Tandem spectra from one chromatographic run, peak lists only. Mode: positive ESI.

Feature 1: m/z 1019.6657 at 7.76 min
10-100%:
1019.667
0-10%:
175.097 184.072 569.191 808.576

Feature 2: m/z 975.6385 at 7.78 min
10-100%:
975.639
0-10%:
184.073

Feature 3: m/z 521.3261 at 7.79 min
10-100%:
521.326
0-10%:
133.088 135.078 148.005 155.063 156.072 165.092 171.064 177.113 184.070 193.088 261.225 393.190 431.266 437.203 437.238 493.308 502.260

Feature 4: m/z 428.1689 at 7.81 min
10-100%:
161.094 175.111 231.173 232.176
0-10%:
162.098

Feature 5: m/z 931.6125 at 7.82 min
10-100%:
931.613
0-10%:
146.981 177.099 179.107 184.071 287.981 324.971 324.997 326.003 470.290 482.358 483.249 569.191 625.517 749.506 808.583 927.660

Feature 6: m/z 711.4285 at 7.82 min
10-100%:
711.428
0-10%:
103.038 133.084 134.089 147.064 177.111 179.108 184.071 539.258 678.406 678.898 682.420 707.400 707.902 708.321 708.410 708.912 709.428

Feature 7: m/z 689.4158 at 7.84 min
10-100%:
689.417
0-10%:
103.034 131.068 133.083 135.076 140.068 175.101 177.092 184.070 191.132 207.128 437.234 495.244 653.412 656.375 660.418 685.892 686.389

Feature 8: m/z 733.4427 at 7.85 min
10-100%:
184.072 733.440
0-10%:
185.076

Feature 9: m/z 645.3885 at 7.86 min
10-100%:
645.390
0-10%:
103.039 133.081 135.071 175.095 177.111 184.070 261.218 303.227 393.206 437.221 451.213 469.360 495.242 611.280 612.292 616.389 641.870

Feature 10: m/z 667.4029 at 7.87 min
10-100%:
667.401
0-10%:
103.036 131.074 133.082 175.091 176.100 259.211 261.218 275.225 407.147 451.200 452.243 495.238 539.273 634.277 634.351 634.868 638.396

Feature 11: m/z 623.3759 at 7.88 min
10-100%:
540.003 623.375
0-10%:
103.039 133.084 179.102 245.193 331.956 393.965 413.979 415.968 455.992 475.991 477.988 540.999 558.012 594.376 620.347

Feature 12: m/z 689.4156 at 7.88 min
10-100%:
689.413
0-10%:
117.051 135.083 147.104 161.077 175.096 177.111 179.109 184.076 231.172 289.214 465.209 599.182 656.382 656.901 657.397 686.390 687.402

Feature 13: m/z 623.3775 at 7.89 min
10-100%:
623.376
0-10%:
133.086 177.090 177.112 351.947 393.969 451.215 455.984 475.991 477.985 539.917 540.007 541.025 558.011 565.156 594.848 621.432 621.762

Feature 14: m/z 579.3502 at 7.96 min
10-100%:
103.040 127.032 133.080 172.076 247.179 257.238 432.185 511.345 511.377 535.257 537.290 539.269 553.280 554.299 563.289 576.395 577.349 579.356

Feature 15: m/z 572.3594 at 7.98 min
10-100%:
572.357
0-10%:
135.087 147.107 161.052 177.087 215.084 287.148 305.183 430.384 481.244 489.327 495.285 505.280 525.260 526.317 537.350 551.352 569.031

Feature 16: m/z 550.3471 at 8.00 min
10-100%:
184.069 490.258 492.270 503.264 550.351
0-10%:
105.066 126.052 131.069 232.175 253.198 288.170 381.132 475.309 478.329 489.234 506.370 521.257 548.372

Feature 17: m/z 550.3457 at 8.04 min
10-100%:
111.040 137.129 155.000 171.062 181.084 184.073 199.099 257.111 261.089 271.167 287.151 335.152 492.269 503.246 504.254 514.802 521.263 550.344

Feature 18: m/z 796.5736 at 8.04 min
10-100%:
146.981 184.072 613.484 737.486
0-10%:
185.077 591.534 592.537 597.490 603.543 611.505 614.478 614.522 625.516 626.512 738.495 749.508

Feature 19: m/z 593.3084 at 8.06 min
10-100%:
550.259 551.259 552.254 593.312
0-10%:
463.250 477.227 478.232 491.237 551.170

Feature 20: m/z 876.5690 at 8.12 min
10-100%:
146.978 164.986 184.073 603.521 604.533 625.511 626.518 749.506 750.512 751.524 808.585 809.585 810.572
0-10%:
109.101 465.238 492.271 524.315 808.412

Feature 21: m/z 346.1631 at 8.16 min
10-100%:
109.100 123.116 167.992 168.996 169.992 208.024 346.164
0-10%:
95.083 110.101 124.121 136.021 137.134 209.030

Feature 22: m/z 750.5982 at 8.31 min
10-100%:
184.071 301.139 413.264 414.266
0-10%:
185.073 747.462 747.568 748.557

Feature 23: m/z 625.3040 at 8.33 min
10-100%:
475.996 477.994 540.013 622.030 623.036 625.303
0-10%:
245.938 287.945 331.948 393.975 413.985 455.995 492.270 540.979 541.009 558.030 566.279 593.282

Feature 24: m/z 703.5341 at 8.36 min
10-100%:
184.072 703.534
0-10%:
177.109 199.090 208.139 227.132 335.156 335.214 336.227 337.235 339.288 563.473 563.533 564.531 700.387 700.424 701.353 701.500

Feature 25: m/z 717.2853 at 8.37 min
10-100%:
184.071 566.270 717.279
0-10%:
133.085 185.072 325.271 339.296 404.170 567.257 567.284 576.510 577.509

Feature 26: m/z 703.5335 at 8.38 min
10-100%:
184.071 703.533
0-10%:
127.039 133.085 180.106 184.021 185.069 199.096 215.092 287.140 335.224 336.227 492.275 563.545 564.548 700.370 701.381 701.524

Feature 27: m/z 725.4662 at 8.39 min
10-100%:
103.072 133.085 177.117 184.072 185.069 191.129 337.273 339.290 392.291 413.275 544.512 603.533 666.450 722.476 722.537 723.488 723.545 725.458

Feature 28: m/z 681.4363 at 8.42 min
10-100%:
679.513 681.436
0-10%:
175.093 177.101 177.115 193.133 213.111 262.067 348.066 367.225 419.127 419.157 492.262 569.325 677.496 678.293 678.496 679.315

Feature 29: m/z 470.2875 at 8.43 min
10-100%:
470.286
0-10%:
98.020 153.974 217.169 227.203 261.179 265.180 270.246 271.251 322.279 394.267 395.253 396.251 397.258 408.283 413.270 452.270 459.307

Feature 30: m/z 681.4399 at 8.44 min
10-100%:
177.096 193.131 413.258 481.302 482.310 610.335 611.330 612.326 677.461 678.453 678.511 679.357 679.508 681.438
0-10%:
417.245 459.314 460.322 483.315

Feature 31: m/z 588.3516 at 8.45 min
10-100%:
161.096 175.111 219.172 231.173 232.176 325.215 326.219 382.181 437.340 438.343
0-10%:
162.099 213.089 220.180 270.059 383.182

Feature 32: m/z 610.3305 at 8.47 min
10-100%:
459.322 610.332
0-10%:
133.091 161.095 175.123 200.949 231.136 231.172 280.030 283.256 347.206 382.172 404.170 460.325 461.331 498.220 607.295

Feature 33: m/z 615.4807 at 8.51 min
10-100%:
615.481
0-10%:
172.117 199.094 215.069 219.167 243.112 320.091 358.203 375.201 404.145 404.203 415.192 479.245 492.262 533.323 613.326 613.445

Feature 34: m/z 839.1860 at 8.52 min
10-100%:
184.072 808.590 835.612 836.512 836.616 837.601 839.185
0-10%:
146.985 653.543 777.554 778.584 780.546 781.547 835.545 836.360 837.327 837.535 837.679

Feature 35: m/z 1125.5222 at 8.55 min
10-100%:
563.262 564.266 585.245
0-10%:
565.268 586.249

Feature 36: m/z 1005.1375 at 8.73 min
10-100%:
1005.140
0-10%:
133.084 175.094 177.110 585.243 586.248 808.585 809.589 1002.163 1002.663 1003.162

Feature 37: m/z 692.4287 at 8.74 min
10-100%:
692.429
0-10%:
289.214 481.248 492.273 525.287 667.594 690.420

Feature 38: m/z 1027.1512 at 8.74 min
10-100%:
1027.155
0-10%:
133.083 175.098 177.111 610.327 749.507 782.584 796.585 808.529 808.584 809.581 960.614 961.123 961.628 1024.146 1024.643 1024.689 1025.165

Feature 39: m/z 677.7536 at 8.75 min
10-100%:
677.754
0-10%:
177.111 404.163 437.229 481.263 525.288 569.315 674.518 675.421 675.469 675.557 675.929

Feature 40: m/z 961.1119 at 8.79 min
10-100%:
961.116
0-10%:
131.070 133.084 175.099 808.590 809.572 957.089 957.557 957.733 958.065 958.137 958.544 958.635 958.750 959.122 959.151

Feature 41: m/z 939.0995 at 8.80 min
10-100%:
939.101
0-10%:
133.082 177.113 492.267 493.269 796.566 808.497 808.597 809.537 809.587 810.582 935.612 935.754 936.113 936.500 936.625 936.735 937.565

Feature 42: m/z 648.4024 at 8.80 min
10-100%:
645.401 645.478 648.410
0-10%:
133.085 184.075 189.070 261.222 314.278 331.168 393.212 437.241 469.384 492.235 492.284 646.177 646.352 646.449 646.484

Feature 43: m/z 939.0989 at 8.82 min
10-100%:
939.101
0-10%:
131.065 133.085 177.113 492.266 493.273 677.767 808.591 809.587 810.596 935.736 936.130 936.628 936.706 936.743 937.099 937.141 937.481

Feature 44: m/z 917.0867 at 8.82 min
10-100%:
470.283 917.085
0-10%:
469.327 471.239 471.288 644.326 773.353 774.362 780.501 780.570 782.510 782.579 783.576 796.520 913.734 914.589 914.750 915.569

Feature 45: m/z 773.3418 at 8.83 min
10-100%:
184.072 622.334 623.337 773.343
0-10%:
185.076 471.321 624.341

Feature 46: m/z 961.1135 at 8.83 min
10-100%:
961.116
0-10%:
131.068 175.097 492.276 782.551 808.583 809.575 837.671 894.578 895.021 895.094 895.541 957.616 957.650 957.721 958.699 958.749 959.524

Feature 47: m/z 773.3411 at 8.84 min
10-100%:
184.072 622.331 623.335 773.342
0-10%:
185.077 471.323 624.338

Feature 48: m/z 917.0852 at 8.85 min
10-100%:
469.329 470.283 470.330 471.286 782.572 917.085
0-10%:
133.086 470.208 471.327 773.328 780.547 783.579 913.661 913.714 913.761 914.696 914.778

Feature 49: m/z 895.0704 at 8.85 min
10-100%:
429.367 895.073
0-10%:
430.288 430.378 447.336 447.375 448.310 449.315 469.331 469.367 470.277 470.328 492.272 773.344 782.574 808.573 834.608 892.589

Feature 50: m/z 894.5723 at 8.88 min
10-100%:
429.372 430.286 430.374 431.283 447.341 448.273 448.318 449.349 450.358 469.368 492.280 808.534 808.599 891.664 894.573
0-10%:
447.258 553.393 892.659

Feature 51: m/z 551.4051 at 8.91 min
10-100%:
269.148 313.173 492.200 492.267 493.277 494.275 551.408
0-10%:
96.077 149.126 168.034 184.887 215.024 218.916 253.143 270.152 282.275 283.008 549.246

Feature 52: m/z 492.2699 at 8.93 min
10-100%:
492.269
0-10%:
120.000 175.112 184.882 185.886 213.141 236.227 252.263 332.796 427.358 466.297 489.284 490.237

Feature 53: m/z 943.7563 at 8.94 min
10-100%:
146.979 367.243 492.275 625.486 749.499 808.575 809.581 941.734 943.762
0-10%:
493.272 494.277 603.535 625.526 626.527 661.490 687.523 750.515 810.619

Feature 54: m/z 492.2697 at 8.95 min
10-100%:
492.267
0-10%:
134.999 138.130 158.966 184.865 226.948 236.230 237.239 242.241 264.270 277.133 390.145 421.120 468.293 490.458

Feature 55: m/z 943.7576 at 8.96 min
10-100%:
146.977 367.243 492.270 493.278 625.525 808.585 809.584 941.754 943.755
0-10%:
365.232 368.253 625.482 661.500 687.515 749.507 750.514 751.538 810.589

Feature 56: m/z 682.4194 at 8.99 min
10-100%:
404.162 622.336 623.338 624.343
0-10%:
492.268 533.404 622.175 622.218 623.240 650.366 679.479 680.346 680.444

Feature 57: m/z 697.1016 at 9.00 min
10-100%:
226.952 492.269 493.262 495.291 628.247 629.236 631.480 694.472 695.449
0-10%:
158.967 494.271 559.475 560.233 666.356 693.461 694.955 695.503 697.096

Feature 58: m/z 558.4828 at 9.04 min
10-100%:
492.271 493.258 558.477
0-10%:
158.961 226.947 493.200 494.282 555.467 556.452

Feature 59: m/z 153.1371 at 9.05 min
10-100%:
96.077 153.134
0-10%:
98.080 111.088 125.095

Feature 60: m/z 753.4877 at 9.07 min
10-100%:
184.067 361.264 492.274 618.221 628.248 749.589 750.560 751.460 751.552 753.497
0-10%:
113.133 307.300 469.327 493.273 494.272 618.157 619.210 751.417

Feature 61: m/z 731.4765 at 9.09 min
10-100%:
184.072 361.238 367.232 367.259 492.272 729.565 731.481
0-10%:
177.111 184.035 362.236 365.225 451.300 492.237 493.280 589.530 589.566 590.573 729.418

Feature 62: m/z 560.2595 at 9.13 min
10-100%:
492.267 493.277 494.270
0-10%:
493.186 558.483

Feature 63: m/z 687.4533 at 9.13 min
10-100%:
165.091 317.213 492.193 492.266 493.262 494.292 550.235 618.222 620.236 629.445 684.398 685.419 685.503
0-10%:
359.216 404.163 552.201 620.159 684.311

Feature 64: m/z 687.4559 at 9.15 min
10-100%:
216.922 226.952 404.177 492.269 493.241 493.278 494.243 494.279 550.225 618.184 618.221 619.202 620.228 684.413 685.373 685.425 685.496
0-10%:
535.408

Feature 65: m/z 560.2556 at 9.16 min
10-100%:
492.271 493.270 494.287
0-10%:
352.169 558.458 558.487

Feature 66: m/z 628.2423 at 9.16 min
10-100%:
317.205 492.269 493.273 494.284
0-10%:
226.952 373.234 492.168

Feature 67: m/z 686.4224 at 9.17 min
10-100%:
492.270 493.270 686.426
0-10%:
135.002 147.114 226.951 233.191 317.210 347.219 404.164 405.161 494.279 535.392 550.238 683.447 683.551 684.415 684.473

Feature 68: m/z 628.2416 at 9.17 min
10-100%:
492.269 493.250 493.276 494.279
0-10%:
226.949 317.206

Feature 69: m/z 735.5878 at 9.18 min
10-100%:
184.072 365.231 366.228 367.244 368.241 369.199 492.259 733.578
0-10%:
200.950 226.945 270.984 317.207 363.217 365.161 404.167 493.264 733.390 733.448

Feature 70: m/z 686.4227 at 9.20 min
10-100%:
317.205 492.271 493.265 686.422
0-10%:
218.923 234.190 299.198 405.176 494.243 494.288 535.395 535.431 536.386 550.236 618.222 620.219 683.367 683.414

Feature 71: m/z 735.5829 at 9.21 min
10-100%:
184.074 365.225 366.227 367.243 368.245 369.206 370.208 483.079 484.085 492.269 733.351 733.586 735.587
0-10%:
226.947 368.200 369.169 554.166 733.474

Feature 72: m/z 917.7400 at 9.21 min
10-100%:
367.244 470.289 471.293 661.499 915.722 917.742
0-10%:
146.957 146.983 368.250 472.292 492.273 597.497 662.493 780.560 782.565 913.718 913.768 914.755

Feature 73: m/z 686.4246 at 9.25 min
10-100%:
492.271 686.420
0-10%:
158.956 207.116 233.188 317.204 404.166 405.171 420.292 470.305 492.171 493.264 494.278 533.332 535.406 536.400 683.445 683.507

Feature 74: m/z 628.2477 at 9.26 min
10-100%:
492.266 493.257 493.282 494.279

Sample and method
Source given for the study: animalia
Mass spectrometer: maXis
Preparation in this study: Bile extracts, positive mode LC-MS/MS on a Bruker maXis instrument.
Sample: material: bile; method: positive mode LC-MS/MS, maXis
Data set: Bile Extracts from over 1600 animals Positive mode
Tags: Bile Acids, Animals, Bile Salts
